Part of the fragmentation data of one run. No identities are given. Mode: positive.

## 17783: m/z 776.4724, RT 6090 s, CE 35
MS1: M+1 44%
{243.122, 2}
{272.132, 2}
{352.695, 3}
{360.376, 3}
{397.221, 3}
{435.121, 3}
{477.454, 4}
{523.362, 7}
{533.323, 3}
{637.045, 2}
{637.674, 2}
{655.309, 77}
{681.594, 4}
{715.087, 8}
{739.552, 3}
{740.402, 3}
{745.076, 4}
{758.296, 8}
{759.266, 100}

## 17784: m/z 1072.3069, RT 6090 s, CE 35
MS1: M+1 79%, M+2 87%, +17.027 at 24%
{419.518, 100}
{619.315, 30}
{728.110, 38}

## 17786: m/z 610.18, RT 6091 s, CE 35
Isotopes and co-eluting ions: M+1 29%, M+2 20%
{221.048, 3}
{251.077, 2}
{267.014, 16}
{281.040, 6}
{285.072, 2}
{355.093, 100}
{371.061, 12}
{576.897, 3}
{591.674, 6}
{592.683, 5}

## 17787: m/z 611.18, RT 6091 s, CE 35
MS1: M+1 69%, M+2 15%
{221.042, 2}
{222.039, 3}
{267.135, 8}
{267.964, 4}
{281.145, 7}
{282.161, 3}
{339.081, 3}
{355.081, 100}
{356.152, 46}
{371.299, 3}
{489.986, 3}
{577.028, 4}
{592.569, 6}
{593.491, 3}

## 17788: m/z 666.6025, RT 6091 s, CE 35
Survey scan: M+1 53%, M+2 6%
{203.124, 6}
{279.254, 9}
{300.081, 17}
{345.299, 19}
{383.344, 29}
{385.347, 26}
{401.361, 6}
{402.028, 10}
{403.382, 7}
{415.305, 11}
{422.705, 13}
{423.378, 17}
{425.406, 9}
{469.253, 5}
{471.527, 4}
{519.418, 13}
{523.364, 100}
{531.222, 11}
{541.150, 46}
{551.455, 7}
{552.333, 13}
{563.677, 12}
{592.467, 30}
{625.888, 10}
{631.166, 6}
{639.489, 13}
{648.499, 7}
{649.762, 33}

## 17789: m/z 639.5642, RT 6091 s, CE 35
{355.434, 18}
{369.209, 6}
{371.335, 8}
{373.133, 4}
{389.324, 14}
{406.999, 8}
{523.598, 100}
{540.096, 4}
{541.130, 37}
{563.609, 3}
{611.552, 13}
{621.461, 17}

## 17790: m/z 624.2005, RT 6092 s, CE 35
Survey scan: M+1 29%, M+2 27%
{325.186, 13}
{329.298, 26}
{340.765, 26}
{352.369, 20}
{355.139, 7}
{368.282, 6}
{381.272, 32}
{392.686, 10}
{411.479, 6}
{434.670, 11}
{474.343, 5}
{509.491, 12}
{512.499, 21}
{520.944, 23}
{540.458, 17}
{545.684, 16}
{553.452, 11}
{561.477, 14}
{565.798, 18}
{574.470, 7}
{593.506, 16}
{605.451, 38}
{606.530, 100}
{607.321, 76}

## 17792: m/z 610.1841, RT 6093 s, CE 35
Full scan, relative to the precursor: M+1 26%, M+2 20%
{251.070, 2}
{267.000, 15}
{281.180, 11}
{284.859, 4}
{355.148, 100}
{370.845, 5}
{415.007, 7}
{576.746, 4}
{591.457, 7}
{592.691, 2}

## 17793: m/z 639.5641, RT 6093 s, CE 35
{355.370, 23}
{369.272, 8}
{371.306, 8}
{373.234, 4}
{389.271, 11}
{407.039, 4}
{429.288, 3}
{523.554, 100}
{526.298, 3}
{541.088, 45}
{562.536, 3}
{597.643, 3}
{611.603, 15}
{621.421, 23}

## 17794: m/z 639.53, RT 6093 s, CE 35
{249.235, 7}
{327.087, 4}
{355.729, 7}
{371.018, 4}
{388.829, 4}
{396.265, 6}
{477.696, 4}
{523.469, 100}
{524.198, 4}
{540.964, 31}
{541.667, 10}
{542.464, 11}
{562.108, 2}
{563.244, 11}
{595.266, 4}
{611.598, 18}
{612.585, 2}
{621.328, 16}
{635.759, 11}

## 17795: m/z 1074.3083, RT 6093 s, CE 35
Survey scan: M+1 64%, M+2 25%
{493.314, 37}
{566.085, 44}
{633.841, 34}
{659.467, 51}
{888.396, 27}
{907.176, 42}
{1004.791, 100}

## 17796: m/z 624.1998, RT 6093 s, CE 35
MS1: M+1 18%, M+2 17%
{211.159, 5}
{297.362, 7}
{313.227, 6}
{327.895, 16}
{342.371, 10}
{354.861, 18}
{377.384, 5}
{382.261, 9}
{384.676, 4}
{401.283, 8}
{419.093, 6}
{463.169, 15}
{511.399, 13}
{537.381, 7}
{541.316, 4}
{553.270, 8}
{557.464, 6}
{561.499, 5}
{564.487, 14}
{565.310, 6}
{570.503, 8}
{576.772, 13}
{581.430, 17}
{587.786, 13}
{592.525, 9}
{605.473, 100}
{606.469, 10}
{607.440, 11}

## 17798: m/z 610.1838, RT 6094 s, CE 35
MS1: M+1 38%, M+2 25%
{221.017, 5}
{266.992, 12}
{281.099, 7}
{355.157, 100}
{371.039, 5}
{415.179, 3}
{489.050, 3}
{576.834, 2}
{591.696, 6}

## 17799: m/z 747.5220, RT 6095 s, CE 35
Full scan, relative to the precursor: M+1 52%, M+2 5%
{486.099, 3}
{565.349, 17}
{612.133, 4}
{663.416, 100}
{698.512, 10}
{713.602, 9}
{716.137, 11}
{729.445, 14}
{730.331, 7}

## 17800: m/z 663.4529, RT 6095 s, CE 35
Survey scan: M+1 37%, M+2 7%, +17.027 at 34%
{495.310, 4}
{551.282, 56}
{607.402, 100}

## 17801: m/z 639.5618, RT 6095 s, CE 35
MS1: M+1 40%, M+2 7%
{249.008, 2}
{369.385, 11}
{371.380, 8}
{389.436, 13}
{406.977, 5}
{423.154, 2}
{430.125, 2}
{495.576, 3}
{523.650, 100}
{540.801, 17}
{541.588, 7}
{575.336, 2}
{611.563, 15}
{621.545, 27}

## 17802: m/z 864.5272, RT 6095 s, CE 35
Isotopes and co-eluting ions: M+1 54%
{251.080, 2}
{264.992, 4}
{279.078, 3}
{329.101, 5}
{371.027, 2}
{375.144, 2}
{415.352, 3}
{418.894, 2}
{462.204, 2}
{477.149, 4}
{493.731, 3}
{507.207, 5}
{520.566, 3}
{523.369, 4}
{551.216, 6}
{558.651, 2}
{601.503, 2}
{611.434, 2}
{614.892, 5}
{639.181, 6}
{655.488, 5}
{699.553, 4}
{725.293, 2}
{743.253, 54}
{814.748, 5}
{829.509, 5}
{845.839, 3}
{847.404, 100}

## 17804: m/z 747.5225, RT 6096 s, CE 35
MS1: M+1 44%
{305.757, 8}
{314.975, 4}
{491.276, 15}
{504.357, 43}
{508.145, 10}
{539.145, 10}
{607.443, 4}
{612.174, 22}
{613.521, 16}
{623.944, 10}
{635.821, 6}
{644.302, 5}
{649.487, 6}
{663.437, 100}
{711.466, 4}
{716.429, 42}
{729.394, 22}
{730.573, 11}

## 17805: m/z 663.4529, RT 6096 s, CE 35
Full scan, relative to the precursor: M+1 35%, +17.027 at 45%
{495.361, 4}
{551.321, 49}
{607.319, 100}

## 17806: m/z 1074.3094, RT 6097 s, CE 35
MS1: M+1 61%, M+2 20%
{352.824, 21}
{353.731, 16}
{472.385, 48}
{507.347, 100}
{761.718, 37}
{905.444, 94}
{1055.691, 92}

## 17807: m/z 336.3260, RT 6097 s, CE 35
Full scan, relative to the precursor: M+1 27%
{150.866, 3}
{170.172, 3}
{177.173, 3}
{184.127, 3}
{191.102, 2}
{202.874, 4}
{209.242, 4}
{212.224, 5}
{238.238, 4}
{240.266, 3}
{245.068, 5}
{301.234, 45}
{319.323, 100}

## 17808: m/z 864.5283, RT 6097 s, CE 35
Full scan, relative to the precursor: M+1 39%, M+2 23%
{255.069, 4}
{293.287, 3}
{297.244, 3}
{329.162, 8}
{357.387, 4}
{371.069, 6}
{477.413, 11}
{507.226, 4}
{520.776, 4}
{523.000, 3}
{565.999, 4}
{611.160, 10}
{613.649, 3}
{636.959, 3}
{639.423, 14}
{653.396, 8}
{663.961, 4}
{666.470, 5}
{712.172, 11}
{713.489, 3}
{721.397, 3}
{743.252, 87}
{786.820, 5}
{808.501, 7}
{815.166, 7}
{817.641, 9}
{830.918, 7}
{847.294, 100}

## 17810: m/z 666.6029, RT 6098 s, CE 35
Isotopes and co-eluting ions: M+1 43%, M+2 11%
{331.232, 13}
{383.371, 25}
{402.270, 35}
{508.452, 33}
{522.613, 48}
{525.420, 62}
{536.364, 41}
{553.519, 30}
{608.912, 16}
{610.577, 100}
{625.547, 35}
{628.341, 56}
{648.432, 87}

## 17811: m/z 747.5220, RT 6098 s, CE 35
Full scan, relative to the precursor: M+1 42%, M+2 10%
{225.173, 2}
{315.288, 4}
{316.312, 5}
{374.298, 3}
{401.413, 6}
{430.380, 6}
{446.776, 9}
{461.073, 4}
{480.410, 8}
{490.992, 3}
{535.432, 13}
{551.903, 2}
{578.237, 3}
{581.124, 8}
{607.645, 5}
{612.284, 16}
{619.484, 3}
{629.159, 12}
{663.365, 100}
{667.487, 4}
{677.362, 6}
{679.092, 5}
{701.723, 8}
{713.388, 4}
{716.010, 5}
{728.691, 15}
{729.535, 3}
{730.512, 6}

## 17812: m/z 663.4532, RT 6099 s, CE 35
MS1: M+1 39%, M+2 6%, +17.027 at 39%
{495.477, 4}
{550.791, 3}
{551.420, 46}
{607.306, 100}

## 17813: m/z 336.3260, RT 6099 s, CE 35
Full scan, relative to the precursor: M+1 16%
{142.009, 3}
{163.032, 2}
{198.102, 3}
{203.097, 2}
{210.070, 3}
{221.039, 2}
{238.207, 4}
{240.258, 6}
{280.222, 2}
{294.367, 3}
{319.373, 100}

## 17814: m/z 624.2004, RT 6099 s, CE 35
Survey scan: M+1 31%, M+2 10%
{219.190, 9}
{253.194, 11}
{278.977, 10}
{329.128, 6}
{341.286, 5}
{349.068, 11}
{355.139, 39}
{371.459, 19}
{381.660, 11}
{390.762, 8}
{400.460, 6}
{415.140, 17}
{427.275, 4}
{500.534, 12}
{529.801, 19}
{534.128, 12}
{538.370, 6}
{540.275, 15}
{547.398, 7}
{555.443, 6}
{562.719, 8}
{565.471, 17}
{581.488, 6}
{587.698, 11}
{588.676, 26}
{605.342, 50}
{606.195, 100}
{607.539, 8}

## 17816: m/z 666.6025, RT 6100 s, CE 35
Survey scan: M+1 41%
{257.253, 6}
{263.027, 13}
{283.188, 19}
{383.099, 30}
{401.121, 19}
{469.847, 14}
{477.307, 4}
{521.545, 19}
{522.620, 100}
{525.100, 6}
{533.424, 17}
{540.095, 42}
{554.222, 34}
{568.643, 14}
{571.160, 11}
{596.318, 34}
{609.638, 13}
{610.502, 86}
{620.593, 13}
{623.179, 15}
{631.102, 15}
{634.862, 34}
{648.623, 25}
{649.386, 34}

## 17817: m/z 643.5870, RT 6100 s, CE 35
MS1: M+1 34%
{244.028, 6}
{263.044, 7}
{280.216, 13}
{286.996, 7}
{351.366, 13}
{389.217, 6}
{392.403, 7}
{429.000, 6}
{433.043, 16}
{434.053, 21}
{435.382, 7}
{444.360, 13}
{478.284, 12}
{484.491, 12}
{492.447, 6}
{508.276, 12}
{509.420, 7}
{565.122, 8}
{566.682, 11}
{569.025, 6}
{573.310, 19}
{605.165, 6}
{610.969, 7}
{612.210, 15}
{615.627, 8}
{625.198, 36}
{626.249, 100}
{638.380, 6}

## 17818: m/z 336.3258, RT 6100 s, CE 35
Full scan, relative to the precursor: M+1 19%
{135.081, 3}
{149.122, 2}
{165.177, 2}
{189.134, 3}
{193.112, 4}
{198.086, 5}
{210.208, 3}
{226.252, 3}
{235.191, 7}
{238.237, 6}
{240.288, 7}
{252.220, 5}
{254.226, 2}
{280.329, 3}
{301.360, 52}
{318.750, 26}
{319.395, 100}

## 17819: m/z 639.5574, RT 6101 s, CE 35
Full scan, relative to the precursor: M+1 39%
{221.118, 10}
{327.773, 10}
{341.370, 21}
{355.301, 20}
{369.305, 17}
{371.176, 28}
{372.275, 27}
{373.149, 28}
{390.312, 13}
{394.713, 11}
{403.277, 17}
{496.454, 24}
{524.613, 65}
{535.581, 13}
{540.060, 10}
{542.450, 20}
{544.778, 22}
{563.368, 15}
{565.051, 11}
{574.047, 10}
{577.631, 15}
{587.419, 17}
{604.468, 14}
{611.486, 64}
{612.638, 54}
{621.474, 69}
{622.559, 100}
{623.523, 15}

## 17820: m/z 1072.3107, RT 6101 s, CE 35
{370.990, 55}
{621.703, 44}
{728.419, 98}
{773.141, 86}
{807.513, 100}
{818.979, 69}
{844.990, 31}
{942.161, 40}
{1037.573, 27}
{1038.742, 26}
{1054.961, 29}

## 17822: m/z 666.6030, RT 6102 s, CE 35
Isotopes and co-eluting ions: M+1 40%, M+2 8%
{269.225, 32}
{270.202, 39}
{311.284, 32}
{372.173, 9}
{383.407, 13}
{435.117, 9}
{486.786, 10}
{487.842, 16}
{489.363, 19}
{501.075, 12}
{521.822, 9}
{522.493, 100}
{534.854, 11}
{554.611, 23}
{576.356, 25}
{596.471, 17}
{599.276, 10}
{607.372, 12}
{609.492, 24}
{610.497, 56}
{617.408, 58}
{620.661, 12}
{630.478, 23}
{635.800, 9}
{638.722, 30}
{647.768, 29}
{648.572, 43}
{649.557, 9}

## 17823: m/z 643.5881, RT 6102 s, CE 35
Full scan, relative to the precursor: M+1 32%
{263.103, 22}
{301.039, 26}
{321.086, 10}
{356.016, 15}
{373.416, 12}
{427.121, 34}
{431.200, 24}
{434.249, 87}
{508.679, 6}
{524.355, 9}
{548.404, 21}
{569.097, 34}
{612.256, 4}
{624.608, 7}
{626.333, 100}

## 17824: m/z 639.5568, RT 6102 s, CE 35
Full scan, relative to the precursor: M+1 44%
{221.148, 11}
{234.132, 13}
{327.653, 11}
{360.253, 8}
{369.317, 30}
{370.332, 19}
{373.054, 10}
{389.257, 42}
{390.459, 46}
{407.156, 13}
{414.862, 16}
{424.901, 9}
{428.370, 17}
{431.216, 10}
{466.964, 19}
{510.697, 27}
{523.549, 8}
{524.650, 36}
{542.537, 10}
{573.026, 11}
{590.609, 31}
{591.424, 22}
{605.463, 25}
{611.588, 90}
{612.542, 36}
{621.060, 22}
{622.140, 83}
{622.978, 100}

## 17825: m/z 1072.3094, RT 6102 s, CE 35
{315.005, 32}
{492.701, 36}
{519.472, 100}
{684.391, 69}
{801.454, 41}
{865.457, 37}
{925.285, 41}
{1023.051, 28}

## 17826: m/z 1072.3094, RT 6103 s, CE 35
{329.836, 34}
{667.707, 31}
{743.504, 78}
{777.568, 51}
{959.783, 48}
{1012.895, 54}
{1024.001, 100}
{1029.181, 53}
{1036.355, 36}
{1037.095, 33}
{1037.750, 54}
{1055.662, 21}
{1060.528, 52}

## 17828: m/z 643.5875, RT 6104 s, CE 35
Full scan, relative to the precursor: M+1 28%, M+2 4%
{287.214, 8}
{288.230, 5}
{326.799, 12}
{329.122, 5}
{337.314, 16}
{375.938, 11}
{430.470, 4}
{431.526, 4}
{433.270, 41}
{433.934, 10}
{457.237, 5}
{459.236, 4}
{474.674, 3}
{491.196, 4}
{492.100, 16}
{508.164, 11}
{517.704, 8}
{541.378, 11}
{572.797, 19}
{575.995, 7}
{583.084, 5}
{597.006, 4}
{598.390, 9}
{607.045, 7}
{607.753, 24}
{612.275, 32}
{625.358, 45}
{626.384, 100}

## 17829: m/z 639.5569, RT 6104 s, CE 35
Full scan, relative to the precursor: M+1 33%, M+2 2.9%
{214.886, 10}
{218.804, 12}
{239.977, 7}
{311.282, 11}
{355.113, 10}
{369.453, 24}
{372.302, 60}
{373.024, 68}
{374.267, 15}
{386.390, 9}
{389.310, 52}
{407.136, 62}
{473.877, 11}
{496.273, 11}
{511.300, 8}
{524.109, 23}
{541.710, 18}
{603.407, 9}
{604.289, 23}
{611.624, 100}
{612.490, 21}
{621.530, 67}
{622.407, 59}
{623.447, 37}

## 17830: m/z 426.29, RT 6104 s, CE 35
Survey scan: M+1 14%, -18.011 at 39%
{134.994, 17}
{163.093, 15}
{179.086, 9}
{188.057, 11}
{223.251, 11}
{237.059, 6}
{250.298, 21}
{253.317, 11}
{263.262, 11}
{281.249, 28}
{282.334, 11}
{297.355, 20}
{324.980, 22}
{326.310, 46}
{330.173, 15}
{336.021, 12}
{356.289, 23}
{372.824, 7}
{377.372, 55}
{380.331, 12}
{382.045, 8}
{387.871, 9}
{390.430, 12}
{395.187, 13}
{396.100, 9}
{397.278, 6}
{408.213, 100}
{409.270, 52}

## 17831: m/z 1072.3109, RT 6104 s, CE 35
{314.982, 16}
{377.017, 32}
{583.420, 16}
{587.663, 25}
{644.491, 100}
{746.334, 34}
{788.632, 40}
{821.523, 17}
{1011.856, 47}
{1012.769, 77}
{1026.349, 55}
{1050.606, 24}

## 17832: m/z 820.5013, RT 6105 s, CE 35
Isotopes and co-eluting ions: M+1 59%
{284.166, 4}
{311.346, 2}
{313.179, 4}
{329.230, 11}
{373.377, 4}
{477.085, 3}
{521.056, 3}
{523.124, 3}
{551.294, 4}
{564.969, 3}
{589.589, 3}
{595.459, 5}
{607.157, 2}
{609.307, 2}
{610.974, 8}
{699.278, 92}
{742.179, 2}
{788.647, 5}
{789.792, 8}
{793.334, 3}
{803.139, 100}
{803.742, 9}
{810.938, 5}

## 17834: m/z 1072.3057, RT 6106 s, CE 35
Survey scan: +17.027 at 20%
{314.935, 24}
{559.352, 10}
{567.361, 21}
{728.915, 12}
{746.939, 8}
{787.005, 42}
{805.268, 80}
{819.227, 28}
{904.372, 16}
{907.162, 50}
{915.815, 69}
{953.848, 29}
{967.146, 16}
{1011.773, 13}
{1044.472, 50}
{1053.623, 100}

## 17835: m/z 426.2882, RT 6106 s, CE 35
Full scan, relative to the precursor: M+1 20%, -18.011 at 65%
{133.093, 3}
{140.013, 9}
{178.794, 3}
{181.171, 4}
{213.973, 9}
{235.285, 4}
{263.183, 5}
{264.323, 4}
{282.309, 8}
{285.054, 4}
{287.190, 3}
{298.065, 5}
{306.293, 8}
{321.237, 3}
{325.147, 9}
{326.281, 7}
{339.657, 5}
{340.947, 6}
{342.215, 6}
{356.175, 4}
{357.271, 20}
{357.880, 11}
{360.805, 3}
{366.683, 4}
{390.166, 12}
{390.786, 4}
{394.453, 6}
{408.163, 100}

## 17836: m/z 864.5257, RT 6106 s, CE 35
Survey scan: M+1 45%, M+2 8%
{329.135, 14}
{373.116, 6}
{439.977, 52}
{477.182, 44}
{540.213, 36}
{611.817, 30}
{636.437, 10}
{654.530, 56}
{699.409, 21}
{728.245, 27}
{743.474, 66}
{795.928, 24}
{797.461, 25}
{814.847, 12}
{847.256, 100}
{857.568, 31}

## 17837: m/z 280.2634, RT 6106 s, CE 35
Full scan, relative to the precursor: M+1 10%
{114.024, 3}
{125.039, 2}
{126.996, 3}
{149.112, 3}
{150.914, 3}
{164.871, 4}
{170.040, 3}
{175.029, 4}
{182.201, 2}
{184.052, 5}
{217.261, 3}
{221.212, 3}
{224.140, 3}
{245.204, 58}
{249.086, 31}
{262.106, 7}
{263.251, 100}
{265.208, 3}

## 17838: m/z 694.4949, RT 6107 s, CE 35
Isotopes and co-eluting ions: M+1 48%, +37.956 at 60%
{607.265, 7}
{663.456, 100}

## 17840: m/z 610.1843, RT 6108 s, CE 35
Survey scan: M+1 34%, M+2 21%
{221.197, 14}
{222.148, 4}
{250.989, 3}
{267.117, 12}
{268.040, 7}
{269.056, 8}
{281.146, 17}
{282.133, 7}
{283.067, 3}
{287.169, 4}
{309.152, 3}
{322.931, 2}
{355.016, 97}
{356.110, 100}
{357.172, 85}
{372.729, 9}
{373.352, 2}
{403.256, 3}
{417.095, 3}
{489.411, 4}
{491.358, 4}
{551.222, 3}
{563.408, 3}
{567.428, 3}
{579.077, 7}
{593.579, 13}
{595.181, 29}

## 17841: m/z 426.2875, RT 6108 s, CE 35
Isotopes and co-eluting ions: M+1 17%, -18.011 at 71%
{203.156, 7}
{215.173, 7}
{217.263, 6}
{228.033, 7}
{251.981, 13}
{253.240, 26}
{263.228, 45}
{265.091, 18}
{271.253, 18}
{281.264, 34}
{282.211, 26}
{298.274, 14}
{313.239, 6}
{319.043, 6}
{323.059, 8}
{325.104, 27}
{326.218, 17}
{340.241, 9}
{357.345, 21}
{366.451, 17}
{370.441, 6}
{377.151, 20}
{384.368, 10}
{385.291, 8}
{390.732, 14}
{394.836, 46}
{408.098, 100}
{408.825, 10}

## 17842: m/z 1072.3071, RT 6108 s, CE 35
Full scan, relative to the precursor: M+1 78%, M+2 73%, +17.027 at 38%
{362.000, 53}
{462.419, 36}
{755.653, 100}
{840.649, 39}
{933.973, 34}
{1054.686, 42}

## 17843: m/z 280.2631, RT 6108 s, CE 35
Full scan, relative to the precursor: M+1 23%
{120.989, 3}
{135.153, 2}
{161.146, 4}
{165.206, 3}
{179.142, 3}
{196.150, 2}
{198.084, 6}
{224.247, 4}
{245.270, 54}
{249.079, 19}
{262.011, 5}
{263.158, 100}

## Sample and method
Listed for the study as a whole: food metagenome, blank sample
Instrument: LTQ-FT (Thermo Fisher Scientific)
Sample: organism: food metagenome; food: Liquid milk
Dataset: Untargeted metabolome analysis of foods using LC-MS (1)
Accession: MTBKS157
